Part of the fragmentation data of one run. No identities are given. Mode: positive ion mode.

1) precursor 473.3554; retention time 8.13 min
> 233.175, 100
> 175.132, 97
> 173.153, 95
> 117.090, 79
> 115.111, 59
> 291.217, 43
> 176.137, 29
> 349.256, 29
> 234.177, 14
> 425.304, 13

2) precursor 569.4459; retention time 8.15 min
> 560.921, 100
> 561.418, 45
> 157.122, 41
> 563.396, 34
> 561.924, 24
> 290.724, 18
> 215.163, 16
> 117.092, 13
> 264.184, 11
> 115.075, 11

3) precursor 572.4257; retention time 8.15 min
> 569.431, 100
> 569.933, 86
> 570.434, 76
> 561.420, 50
> 560.920, 48
> 157.121, 26
> 563.392, 22
> 561.929, 21
> 563.900, 21
> 493.410, 19

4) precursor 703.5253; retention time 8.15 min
> 700.541, 100
> 701.531, 86
> 133.089, 66
> 617.326, 63
> 365.138, 55
> 701.208, 55
> 695.004, 54
> 700.874, 54
> 291.265, 46
> 177.111, 44

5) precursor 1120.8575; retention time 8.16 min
> 389.288, 100
> 215.165, 97
> 618.330, 91
> 365.123, 75
> 97.067, 69
> 389.257, 69
> 617.337, 69
> 115.075, 66
> 845.150, 66
> 157.102, 63

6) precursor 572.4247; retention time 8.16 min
> 569.935, 100
> 569.433, 91
> 561.422, 58
> 157.121, 52
> 560.917, 41
> 570.434, 41
> 561.922, 27
> 563.395, 26
> 563.898, 24
> 233.177, 13

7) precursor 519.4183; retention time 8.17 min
> 511.393, 100
> 510.893, 77
> 513.370, 51
> 173.152, 31
> 513.871, 20
> 117.091, 19
> 269.718, 18
> 511.891, 18
> 272.196, 17
> 289.239, 16

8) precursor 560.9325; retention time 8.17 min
> 157.121, 100
> 233.180, 41
> 290.723, 39
> 559.416, 39
> 319.748, 33
> 251.180, 28
> 215.164, 27
> 235.161, 25
> 293.203, 22
> 273.203, 20

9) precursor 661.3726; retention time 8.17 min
> 541.405, 100
> 659.480, 66
> 542.415, 55
> 231.195, 51
> 221.139, 45
> 214.155, 44
> 272.198, 42
> 301.217, 42
> 175.134, 41
> 651.464, 41

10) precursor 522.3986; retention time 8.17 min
> 510.891, 100
> 519.404, 59
> 511.394, 58
> 519.905, 47
> 513.369, 40
> 513.872, 36
> 243.173, 27
> 173.152, 27
> 115.110, 25
> 301.217, 22

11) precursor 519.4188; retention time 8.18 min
> 510.893, 100
> 511.393, 65
> 513.369, 51
> 173.153, 37
> 511.893, 26
> 269.717, 24
> 115.112, 23
> 231.194, 21
> 117.091, 20
> 513.870, 18

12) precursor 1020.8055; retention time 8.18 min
> 231.192, 100
> 1003.754, 53
> 173.153, 52
> 289.236, 41
> 115.111, 38
> 116.116, 35
> 1017.734, 30
> 232.193, 21
> 233.174, 21
> 249.205, 21

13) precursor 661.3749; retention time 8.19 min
> 659.479, 100
> 541.407, 54
> 651.468, 42
> 650.967, 35
> 272.197, 27
> 214.154, 26
> 243.170, 23
> 651.973, 22
> 142.938, 21
> 653.445, 20

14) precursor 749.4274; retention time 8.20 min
> 173.152, 100
> 629.460, 78
> 231.194, 61
> 269.718, 46
> 214.155, 45
> 298.742, 39
> 115.111, 39
> 289.237, 37
> 270.217, 29
> 233.171, 28

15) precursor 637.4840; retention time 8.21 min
> 559.416, 100
> 560.418, 28
> 554.461, 27
> 133.086, 21
> 555.465, 12
> 628.949, 12
> 124.081, 6
> 629.455, 5
> 459.660, 5
> 358.271, 5

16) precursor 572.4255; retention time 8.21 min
> 569.931, 100
> 569.431, 64
> 570.432, 40
> 563.396, 35
> 560.915, 33
> 561.420, 32
> 561.916, 28
> 157.122, 21
> 530.866, 18
> 215.160, 12

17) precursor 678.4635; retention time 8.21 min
> 598.488, 100
> 581.463, 28
> 599.486, 28
> 603.443, 28
> 233.175, 22
> 173.153, 21
> 291.213, 18
> 269.720, 17
> 600.494, 11
> 203.164, 11

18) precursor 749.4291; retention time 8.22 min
> 629.460, 100
> 173.152, 97
> 630.460, 61
> 233.174, 51
> 269.717, 49
> 115.111, 42
> 231.194, 40
> 298.737, 34
> 214.153, 32
> 648.475, 25

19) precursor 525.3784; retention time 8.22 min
> 522.385, 100
> 522.886, 67
> 513.872, 63
> 521.883, 52
> 514.371, 32
> 513.369, 25
> 173.152, 22
> 214.155, 21
> 243.176, 20
> 523.388, 15

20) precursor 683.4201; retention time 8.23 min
> 603.445, 100
> 604.447, 49
> 233.173, 17
> 115.112, 15
> 603.300, 15
> 282.275, 14
> 598.489, 14
> 663.641, 14
> 117.090, 14
> 173.153, 14

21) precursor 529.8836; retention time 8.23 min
> 521.357, 100
> 521.861, 95
> 173.153, 70
> 527.393, 44
> 522.357, 40
> 251.160, 36
> 524.904, 34
> 526.374, 28
> 115.112, 27
> 175.133, 26

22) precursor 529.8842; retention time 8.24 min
> 521.356, 100
> 521.857, 52
> 173.152, 31
> 522.361, 31
> 280.185, 30
> 522.858, 21
> 305.086, 17
> 191.019, 16
> 115.112, 14
> 251.161, 13

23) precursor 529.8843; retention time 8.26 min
> 521.357, 100
> 521.860, 60
> 173.153, 39
> 522.362, 25
> 115.112, 24
> 280.183, 20
> 307.100, 20
> 191.022, 17
> 524.906, 16
> 247.047, 16

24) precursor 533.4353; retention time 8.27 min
> 530.340, 100
> 530.841, 66
> 531.338, 52
> 531.836, 38
> 521.856, 29
> 522.359, 27
> 173.154, 25
> 521.362, 24
> 280.179, 16
> 524.905, 15

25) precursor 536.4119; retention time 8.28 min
> 533.417, 100
> 533.923, 75
> 533.349, 60
> 510.882, 59
> 524.904, 48
> 525.909, 38
> 533.838, 35
> 347.274, 33
> 532.851, 33
> 231.198, 30

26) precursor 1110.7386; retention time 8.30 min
> 1025.733, 100
> 1026.734, 47
> 1027.730, 34
> 137.058, 5
> 821.266, 4
> 195.046, 4
> 292.093, 4
> 945.340, 3
> 961.772, 3
> 1048.746, 3

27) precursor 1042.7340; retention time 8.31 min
> 173.155, 100
> 289.245, 92
> 603.534, 92
> 115.114, 78
> 388.280, 73
> 325.139, 65
> 959.791, 65
> 535.241, 62
> 961.796, 62
> 262.076, 59

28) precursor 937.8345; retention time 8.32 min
> 619.528, 100
> 603.535, 72
> 620.533, 65
> 604.535, 30
> 921.819, 17
> 901.779, 17
> 885.800, 14
> 902.787, 14
> 109.103, 13
> 265.253, 13

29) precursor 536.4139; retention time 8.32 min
> 533.921, 100
> 533.417, 72
> 533.351, 63
> 533.855, 53
> 525.420, 44
> 524.901, 38
> 511.399, 35
> 174.149, 29
> 173.158, 28
> 534.351, 28

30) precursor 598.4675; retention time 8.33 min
> 589.938, 100
> 590.442, 80
> 157.123, 54
> 596.506, 47
> 117.090, 41
> 590.943, 38
> 592.916, 27
> 233.175, 26
> 592.411, 25
> 290.722, 23

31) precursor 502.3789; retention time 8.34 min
> 173.153, 100
> 175.132, 79
> 117.091, 79
> 233.174, 64
> 115.112, 48
> 291.216, 38
> 231.195, 23
> 349.257, 21
> 174.154, 16
> 407.300, 14

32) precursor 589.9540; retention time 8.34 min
> 157.121, 100
> 215.164, 71
> 290.721, 58
> 264.180, 45
> 524.355, 45
> 319.746, 42
> 233.175, 41
> 273.202, 27
> 270.712, 25
> 115.076, 24

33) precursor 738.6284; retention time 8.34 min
> 145.122, 100
> 289.236, 55
> 217.179, 40
> 721.583, 21
> 361.294, 18
> 433.349, 14
> 722.586, 13
> 505.410, 11
> 146.126, 10
> 290.235, 10

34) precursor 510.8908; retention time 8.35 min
> 173.153, 100
> 510.890, 90
> 115.111, 44
> 233.172, 37
> 231.194, 36
> 269.719, 36
> 243.178, 33
> 214.155, 30
> 298.740, 24
> 117.091, 23

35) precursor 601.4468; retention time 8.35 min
> 598.953, 100
> 598.451, 71
> 599.454, 48
> 157.121, 23
> 590.440, 23
> 590.942, 17
> 589.941, 16
> 215.164, 14
> 592.417, 13
> 206.140, 6

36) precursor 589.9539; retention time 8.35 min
> 157.122, 100
> 117.091, 72
> 235.157, 69
> 215.163, 67
> 233.175, 61
> 175.128, 50
> 290.724, 49
> 319.740, 48
> 348.769, 41
> 262.212, 37

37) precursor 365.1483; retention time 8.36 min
> 243.094, 100
> 363.275, 65
> 293.859, 59

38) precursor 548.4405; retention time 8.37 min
> 539.912, 100
> 540.414, 71
> 173.153, 29
> 542.389, 27
> 540.914, 23
> 542.889, 18
> 269.718, 17
> 233.173, 14
> 117.090, 14
> 231.195, 13

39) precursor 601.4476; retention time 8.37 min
> 598.953, 100
> 598.452, 94
> 599.456, 42
> 590.440, 34
> 157.121, 25
> 592.419, 21
> 589.937, 18
> 215.162, 15
> 290.725, 11
> 590.941, 9

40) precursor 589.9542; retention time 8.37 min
> 157.122, 100
> 233.174, 59
> 215.162, 37
> 175.130, 27
> 262.205, 26
> 290.722, 22
> 115.074, 22
> 264.178, 21
> 158.122, 21
> 235.158, 19

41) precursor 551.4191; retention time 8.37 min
> 548.927, 100
> 548.425, 61
> 539.911, 60
> 540.412, 52
> 549.429, 48
> 542.389, 46
> 173.154, 41
> 542.892, 31
> 540.917, 25
> 115.110, 22

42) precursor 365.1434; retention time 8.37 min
> 129.985, 100
> 278.066, 88
> 151.095, 84
> 243.094, 76

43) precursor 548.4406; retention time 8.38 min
> 539.913, 100
> 540.414, 51
> 173.153, 30
> 542.388, 24
> 540.915, 20
> 115.112, 15
> 269.719, 14
> 542.887, 14
> 298.739, 13
> 231.195, 13

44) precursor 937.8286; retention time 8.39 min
> 619.528, 100
> 603.535, 67
> 620.531, 51
> 604.536, 26
> 621.539, 16
> 113.096, 12
> 339.287, 12
> 885.794, 10
> 901.791, 10
> 95.085, 9

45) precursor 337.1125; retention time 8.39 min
> 321.316, 100
> 240.235, 89
> 311.680, 66
> 139.116, 57
> 322.315, 57
> 126.979, 50
> 153.165, 48
> 335.303, 48
> 128.106, 45
> 223.197, 45

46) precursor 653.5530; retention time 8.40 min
> 617.513, 100
> 337.271, 69
> 618.515, 60
> 651.555, 31
> 599.504, 24
> 340.293, 18
> 175.129, 15
> 233.176, 15
> 339.289, 15
> 600.502, 14

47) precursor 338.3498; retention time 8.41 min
> 321.315, 100
> 123.119, 61
> 170.155, 55
> 240.230, 55
> 304.305, 46
> 107.087, 40
> 109.106, 39
> 137.128, 39
> 257.237, 39
> 111.122, 37

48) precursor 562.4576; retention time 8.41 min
> 559.888, 100
> 553.935, 72
> 559.392, 54
> 558.892, 52
> 554.427, 47
> 560.865, 47
> 554.935, 46
> 560.358, 33
> 559.452, 32
> 551.378, 28

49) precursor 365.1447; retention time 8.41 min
> 243.102, 100
> 105.027, 61
> 254.864, 61
> 226.949, 53

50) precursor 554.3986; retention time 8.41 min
> 551.407, 100
> 550.904, 72
> 551.907, 72
> 552.408, 29
> 542.892, 27
> 543.394, 18
> 542.392, 16
> 173.153, 16
> 214.155, 12
> 243.175, 9

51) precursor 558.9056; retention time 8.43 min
> 550.376, 100
> 550.886, 50
> 551.374, 36
> 553.928, 36
> 554.433, 36
> 231.191, 30
> 173.154, 29
> 555.384, 28
> 280.181, 27
> 289.234, 27

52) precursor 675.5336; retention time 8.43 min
> 243.172, 100
> 309.273, 54
> 338.276, 49
> 175.131, 48
> 233.175, 46
> 347.276, 46
> 444.825, 43
> 568.930, 43
> 340.260, 41
> 443.840, 41

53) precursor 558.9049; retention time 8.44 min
> 550.376, 100
> 550.880, 78
> 553.925, 33
> 173.154, 27
> 551.383, 24
> 115.111, 23
> 551.879, 21
> 231.198, 14
> 251.163, 14
> 555.387, 13

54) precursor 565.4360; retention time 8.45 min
> 562.443, 100
> 562.943, 90
> 554.431, 46
> 563.445, 45
> 553.929, 34
> 562.365, 33
> 554.931, 18
> 561.873, 17
> 173.154, 17
> 562.870, 14

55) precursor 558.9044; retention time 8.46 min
> 550.378, 100
> 550.880, 81
> 553.927, 44
> 115.111, 39
> 173.153, 36
> 280.183, 35
> 231.194, 34
> 551.381, 33
> 251.163, 29
> 175.130, 28

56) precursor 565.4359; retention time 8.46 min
> 562.943, 100
> 562.441, 86
> 563.446, 43
> 553.929, 19
> 562.374, 19
> 554.429, 18
> 539.916, 13
> 561.868, 12
> 173.152, 11
> 231.194, 9

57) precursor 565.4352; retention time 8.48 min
> 562.946, 100
> 562.442, 65
> 563.443, 47
> 562.370, 29
> 561.868, 28
> 553.927, 27
> 554.432, 18
> 173.154, 14
> 554.929, 11
> 562.874, 10

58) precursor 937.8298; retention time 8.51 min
> 619.528, 100
> 603.536, 75
> 620.532, 57
> 604.538, 37
> 109.102, 16
> 621.542, 16
> 902.780, 11
> 901.790, 10
> 113.094, 10
> 622.534, 10

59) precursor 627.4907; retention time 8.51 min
> 618.963, 100
> 619.459, 85
> 117.090, 63
> 619.966, 53
> 157.122, 40
> 625.461, 38
> 348.759, 33
> 553.380, 33
> 621.435, 32
> 553.887, 30

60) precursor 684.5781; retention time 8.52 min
> 667.539, 100
> 243.175, 67
> 117.090, 52
> 233.170, 44
> 668.536, 40
> 159.134, 39
> 553.387, 35
> 133.088, 34
> 214.155, 34
> 221.134, 32

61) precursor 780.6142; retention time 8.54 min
> 173.153, 100
> 115.112, 77
> 117.091, 72
> 233.175, 48
> 175.130, 42
> 772.073, 37
> 116.115, 31
> 773.087, 30
> 214.157, 29
> 231.196, 25

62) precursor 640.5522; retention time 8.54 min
> 623.509, 100
> 624.509, 65
> 133.085, 26
> 341.341, 25
> 371.226, 21
> 221.139, 19
> 625.517, 16
> 638.652, 16
> 327.201, 14
> 215.156, 10

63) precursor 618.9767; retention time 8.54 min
> 157.122, 100
> 290.724, 86
> 233.175, 73
> 273.204, 59
> 351.250, 58
> 291.229, 51
> 215.162, 49
> 235.156, 48
> 262.207, 46
> 298.736, 44

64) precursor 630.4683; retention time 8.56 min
> 627.975, 100
> 627.474, 100
> 628.477, 51
> 157.122, 26
> 618.958, 18
> 619.460, 16
> 619.970, 15
> 621.437, 11
> 621.943, 9
> 235.159, 8

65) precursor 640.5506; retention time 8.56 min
> 623.508, 100
> 624.515, 53
> 371.226, 30
> 133.089, 27
> 625.531, 26
> 177.110, 24
> 206.150, 20
> 231.191, 20
> 341.340, 20
> 329.298, 19

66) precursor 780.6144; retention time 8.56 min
> 173.153, 100
> 117.090, 77
> 115.111, 58
> 231.195, 39
> 175.132, 33
> 772.584, 31
> 772.086, 28
> 233.174, 27
> 773.081, 19
> 291.215, 15

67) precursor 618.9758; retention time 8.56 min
> 157.122, 100
> 215.164, 45
> 617.452, 41
> 290.726, 36
> 264.179, 36
> 331.249, 35
> 293.203, 34
> 175.130, 30
> 262.197, 28
> 617.291, 28

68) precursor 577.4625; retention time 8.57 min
> 568.933, 100
> 569.435, 69
> 173.154, 37
> 569.937, 33
> 115.111, 24
> 571.409, 19
> 298.738, 17
> 231.194, 17
> 117.090, 14
> 571.915, 13

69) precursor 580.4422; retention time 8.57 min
> 577.949, 100
> 577.446, 78
> 569.434, 54
> 578.448, 53
> 568.933, 47
> 571.409, 29
> 173.153, 27
> 569.936, 27
> 571.912, 19
> 115.111, 19

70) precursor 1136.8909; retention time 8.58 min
> 173.153, 100
> 115.113, 78
> 101.097, 60
> 1119.806, 52
> 678.777, 46
> 1134.354, 46
> 1120.845, 44
> 175.133, 42
> 381.109, 40
> 1104.804, 40

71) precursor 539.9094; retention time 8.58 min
> 539.911, 100
> 173.153, 53
> 231.194, 30
> 115.111, 25
> 269.717, 18
> 298.737, 16
> 117.090, 15
> 243.173, 15
> 233.173, 12
> 174.156, 11

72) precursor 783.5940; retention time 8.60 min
> 780.596, 100
> 781.097, 84
> 781.598, 36
> 173.154, 11
> 115.110, 8
> 231.194, 4
> 117.092, 4
> 233.176, 3
> 175.133, 3
> 174.155, 3

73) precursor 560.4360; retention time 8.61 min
> 173.154, 100
> 233.175, 58
> 175.133, 40
> 115.111, 38
> 117.090, 38
> 291.216, 33
> 231.195, 32
> 557.438, 18
> 174.156, 17
> 349.258, 15

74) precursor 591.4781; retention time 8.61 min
> 173.153, 100
> 588.383, 91
> 583.447, 90
> 588.909, 88
> 587.915, 83
> 588.412, 80
> 589.404, 68
> 582.951, 66
> 569.447, 55
> 233.173, 45

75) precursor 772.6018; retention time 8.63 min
> 173.153, 100
> 233.175, 73
> 231.196, 64
> 115.111, 47
> 174.159, 43
> 385.800, 40
> 117.089, 39
> 175.132, 35
> 269.718, 35
> 327.760, 35

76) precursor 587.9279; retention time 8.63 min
> 173.153, 100
> 579.899, 70
> 579.398, 69
> 584.413, 49
> 115.110, 49
> 231.192, 46
> 582.942, 42
> 117.092, 38
> 584.920, 37
> 583.453, 35

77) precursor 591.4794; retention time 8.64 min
> 582.948, 100
> 588.411, 69
> 583.451, 61
> 588.892, 60
> 587.914, 54
> 589.386, 51
> 115.111, 38
> 173.152, 38
> 583.955, 35
> 589.880, 30

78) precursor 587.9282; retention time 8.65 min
> 579.401, 100
> 582.950, 95
> 579.897, 88
> 173.152, 76
> 115.110, 64
> 580.398, 57
> 231.194, 46
> 280.181, 42
> 584.409, 39
> 583.453, 38

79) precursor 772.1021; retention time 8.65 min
> 173.154, 100
> 115.111, 54
> 231.196, 50
> 289.236, 33
> 385.801, 24
> 243.176, 22
> 233.178, 20
> 269.717, 19
> 349.255, 17
> 174.158, 16

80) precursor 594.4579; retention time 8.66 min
> 591.964, 100
> 591.464, 93
> 592.466, 63
> 591.391, 19
> 173.154, 19
> 583.454, 14
> 582.948, 12
> 590.891, 12
> 591.895, 10
> 583.950, 9

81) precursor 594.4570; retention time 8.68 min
> 591.966, 100
> 591.463, 75
> 592.466, 33
> 591.397, 18
> 583.453, 16
> 582.952, 16
> 173.153, 15
> 590.893, 10
> 583.953, 9
> 231.195, 7

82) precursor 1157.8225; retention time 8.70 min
> 581.952, 100
> 808.321, 100
> 582.403, 86
> 1141.733, 86

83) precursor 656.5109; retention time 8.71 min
> 601.517, 100
> 339.288, 99
> 337.271, 91
> 582.405, 75
> 582.904, 71
> 619.532, 69
> 648.487, 54
> 215.164, 50
> 338.274, 39
> 620.527, 37

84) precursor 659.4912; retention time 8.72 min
> 656.495, 100
> 656.996, 87
> 657.497, 40
> 648.479, 16
> 157.121, 14
> 647.979, 12
> 582.904, 9
> 648.986, 9
> 117.090, 8
> 215.162, 7

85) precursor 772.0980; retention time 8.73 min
> 173.153, 100
> 231.193, 45
> 233.173, 40
> 291.214, 30
> 115.111, 28
> 117.090, 28
> 582.404, 23
> 289.237, 22
> 298.739, 20
> 175.132, 19

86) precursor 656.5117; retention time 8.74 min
> 157.121, 100
> 648.481, 64
> 647.980, 58
> 582.398, 32
> 233.172, 32
> 650.963, 30
> 206.140, 25
> 117.090, 25
> 582.906, 22
> 406.804, 19

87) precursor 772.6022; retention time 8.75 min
> 173.153, 100
> 231.195, 55
> 115.112, 35
> 327.760, 31
> 233.174, 26
> 117.091, 24
> 269.719, 19
> 174.158, 18
> 175.131, 18
> 291.218, 17

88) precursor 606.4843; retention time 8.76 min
> 597.954, 100
> 598.456, 89
> 173.152, 49
> 598.957, 42
> 269.716, 30
> 231.195, 27
> 117.090, 26
> 115.111, 26
> 298.738, 22
> 600.933, 18

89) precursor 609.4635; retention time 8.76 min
> 606.971, 100
> 606.467, 82
> 607.472, 41
> 597.953, 25
> 598.454, 25
> 173.154, 18
> 115.111, 15
> 600.429, 14
> 598.958, 12
> 298.739, 8

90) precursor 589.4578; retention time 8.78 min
> 173.154, 100
> 587.912, 64
> 231.194, 51
> 233.176, 48
> 117.090, 34
> 582.949, 27
> 587.109, 23
> 583.457, 22
> 587.752, 22
> 583.957, 20

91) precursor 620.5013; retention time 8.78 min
> 617.929, 100
> 618.423, 72
> 617.436, 66
> 616.934, 61
> 617.802, 51
> 608.924, 47
> 173.152, 38
> 611.971, 38
> 612.464, 32
> 618.493, 31

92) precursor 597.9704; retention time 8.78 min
> 173.153, 100
> 269.719, 70
> 298.739, 64
> 233.175, 51
> 231.195, 50
> 115.111, 38
> 117.091, 30
> 243.176, 29
> 289.236, 25
> 327.760, 22

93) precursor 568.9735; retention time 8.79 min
> 173.153, 100
> 231.194, 57
> 269.718, 42
> 298.741, 39
> 115.111, 39
> 117.090, 27
> 233.173, 27
> 241.197, 23
> 243.176, 22
> 214.155, 21

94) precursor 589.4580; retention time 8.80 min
> 173.154, 100
> 233.174, 71
> 115.111, 60
> 175.132, 50
> 117.090, 46
> 231.196, 44
> 291.216, 40
> 349.259, 32
> 407.299, 25
> 289.239, 16

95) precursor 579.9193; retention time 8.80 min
> 579.925, 100
> 568.933, 62
> 569.435, 56
> 577.949, 50
> 577.448, 48
> 571.411, 28
> 569.936, 21
> 571.912, 20
> 173.153, 18
> 115.112, 12

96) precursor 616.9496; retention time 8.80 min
> 608.913, 100
> 608.421, 95
> 173.155, 89
> 613.428, 57
> 115.112, 41
> 611.971, 39
> 289.238, 33
> 231.197, 33
> 612.925, 32
> 175.132, 31

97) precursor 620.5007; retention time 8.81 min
> 617.931, 100
> 617.428, 96
> 616.929, 72
> 611.973, 41
> 173.153, 40
> 612.470, 38
> 618.423, 36
> 608.921, 23
> 115.110, 22
> 609.422, 22

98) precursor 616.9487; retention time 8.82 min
> 173.154, 100
> 611.970, 91
> 608.420, 85
> 608.922, 84
> 613.433, 67
> 117.091, 52
> 612.474, 51
> 612.928, 51
> 115.112, 38
> 609.424, 33

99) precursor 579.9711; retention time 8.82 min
> 568.933, 100
> 577.445, 86
> 569.433, 86
> 577.947, 65
> 571.409, 52
> 569.938, 43
> 571.913, 36
> 173.152, 28
> 578.447, 26
> 115.112, 16

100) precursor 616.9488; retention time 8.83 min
> 608.420, 100
> 173.153, 97
> 611.969, 57
> 608.923, 54
> 613.430, 51
> 115.111, 38
> 609.421, 33
> 613.934, 32
> 612.471, 26
> 365.146, 25

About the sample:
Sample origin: Homo sapiens
MS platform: maXis
Material: skin swab
Title: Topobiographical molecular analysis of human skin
